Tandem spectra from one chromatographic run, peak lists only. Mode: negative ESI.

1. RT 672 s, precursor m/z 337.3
337.3: 100

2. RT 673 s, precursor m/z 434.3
139.0: 75
337.3: 100
338.3: 63

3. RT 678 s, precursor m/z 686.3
312.3: 15
353.3: 14
641.6: 100
642.6: 15

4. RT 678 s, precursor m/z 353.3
353.3: 100

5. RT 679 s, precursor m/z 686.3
126.9: 22
312.3: 17
641.6: 100
642.6: 48

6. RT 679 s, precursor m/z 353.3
353.3: 100

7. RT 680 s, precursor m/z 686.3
312.3: 33
641.6: 100
642.6: 34

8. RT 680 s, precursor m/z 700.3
126.9: 16
312.3: 74
456.3: 7
476.3: 7
540.3: 7
641.6: 100
642.6: 15

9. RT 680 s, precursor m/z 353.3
353.3: 100

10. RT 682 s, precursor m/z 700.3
126.9: 7
146.0: 8
255.2: 15
299.6: 7
312.3: 84
313.3: 19
476.3: 18
496.3: 11
517.3: 7
540.3: 8
641.6: 100
642.6: 14

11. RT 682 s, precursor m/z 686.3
134.9: 20
312.3: 83
313.3: 19
641.6: 25
641.6: 100
642.6: 40

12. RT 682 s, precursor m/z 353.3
353.3: 100

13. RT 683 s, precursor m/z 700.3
126.9: 10
305.0: 17
312.3: 100
313.3: 21
329.2: 9
405.0: 12
476.3: 29
477.3: 10
496.3: 23
497.3: 11
516.3: 22
641.5: 12
641.6: 93
642.6: 21

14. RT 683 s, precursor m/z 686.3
312.3: 48
313.3: 28
496.3: 20
641.6: 100
642.6: 39

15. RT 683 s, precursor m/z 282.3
282.3: 100

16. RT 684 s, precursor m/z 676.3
126.9: 100
283.3: 43
284.3: 40

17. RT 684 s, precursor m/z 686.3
255.2: 31
312.3: 56
312.3: 86
476.3: 33
641.6: 100

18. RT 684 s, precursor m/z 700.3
265.0: 10
312.3: 100
313.3: 13
456.3: 13
463.2: 8
476.3: 18
496.3: 18
516.3: 20
540.3: 12
641.6: 92
642.6: 33

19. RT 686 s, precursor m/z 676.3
126.9: 98
284.3: 100

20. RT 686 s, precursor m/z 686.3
115.0: 34
312.3: 93
516.3: 47
541.1: 47
641.6: 100
642.6: 44

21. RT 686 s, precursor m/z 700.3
285.0: 8
312.3: 100
313.3: 11
313.3: 34
456.3: 9
476.3: 18
496.3: 12
516.3: 11
517.3: 7
641.6: 56
642.6: 21

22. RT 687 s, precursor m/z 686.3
305.0: 35
312.3: 56
496.3: 56
641.6: 100
642.6: 44

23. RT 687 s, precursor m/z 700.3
135.8: 7
181.3: 7
217.0: 7
255.2: 10
265.0: 13
285.0: 8
305.0: 8
312.3: 100
313.3: 17
476.3: 22
496.3: 8
516.3: 19
641.6: 69
642.6: 12

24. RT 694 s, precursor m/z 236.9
218.9: 100

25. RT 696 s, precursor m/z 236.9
217.9: 100

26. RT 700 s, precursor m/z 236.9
216.9: 100

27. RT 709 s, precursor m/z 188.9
126.9: 100

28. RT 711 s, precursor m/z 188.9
126.9: 100

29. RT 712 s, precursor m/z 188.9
126.9: 100

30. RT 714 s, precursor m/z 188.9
126.9: 100
188.9: 12

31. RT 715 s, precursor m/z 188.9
126.9: 100
188.9: 9

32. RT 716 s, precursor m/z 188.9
126.9: 100

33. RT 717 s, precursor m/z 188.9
126.9: 100

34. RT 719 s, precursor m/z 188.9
126.9: 100
188.9: 22

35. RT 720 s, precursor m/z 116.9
100.9: 100
116.9: 75

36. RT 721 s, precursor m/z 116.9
100.9: 34
116.9: 100

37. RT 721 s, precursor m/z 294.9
188.9: 100
189.9: 10
206.9: 13

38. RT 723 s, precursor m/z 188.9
126.9: 100

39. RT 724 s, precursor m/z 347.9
188.9: 100

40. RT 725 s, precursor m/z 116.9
116.9: 100

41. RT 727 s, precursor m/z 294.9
188.9: 100
207.0: 19

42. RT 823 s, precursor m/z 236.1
177.1: 100

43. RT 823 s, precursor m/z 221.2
156.9: 35
221.1: 65
221.2: 100

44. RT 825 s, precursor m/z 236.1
138.9: 100

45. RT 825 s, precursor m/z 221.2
182.9: 56
182.9: 57
205.1: 51
221.2: 100

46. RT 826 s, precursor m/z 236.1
219.1: 100

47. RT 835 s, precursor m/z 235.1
177.1: 89
178.1: 44
235.1: 100

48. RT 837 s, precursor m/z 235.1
177.1: 94
207.1: 78
235.1: 85
235.1: 100

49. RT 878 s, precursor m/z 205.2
205.2: 100

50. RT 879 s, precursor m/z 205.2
205.2: 100

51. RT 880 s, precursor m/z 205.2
205.2: 100

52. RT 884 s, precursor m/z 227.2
188.9: 77
227.2: 100

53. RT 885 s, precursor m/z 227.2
123.0: 100
227.2: 68

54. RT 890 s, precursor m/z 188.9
126.9: 100

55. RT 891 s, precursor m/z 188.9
126.9: 100
188.9: 24

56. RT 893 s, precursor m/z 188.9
126.9: 100

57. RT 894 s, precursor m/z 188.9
126.9: 100
188.9: 12

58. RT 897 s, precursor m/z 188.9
126.9: 100
188.9: 35

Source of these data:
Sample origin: Asparagopsis taxiformis
Acquired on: Bruker timsTOF
Time: Spring
Material: gametophyte thalli
Sampling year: 2023
This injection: month: 4
Project: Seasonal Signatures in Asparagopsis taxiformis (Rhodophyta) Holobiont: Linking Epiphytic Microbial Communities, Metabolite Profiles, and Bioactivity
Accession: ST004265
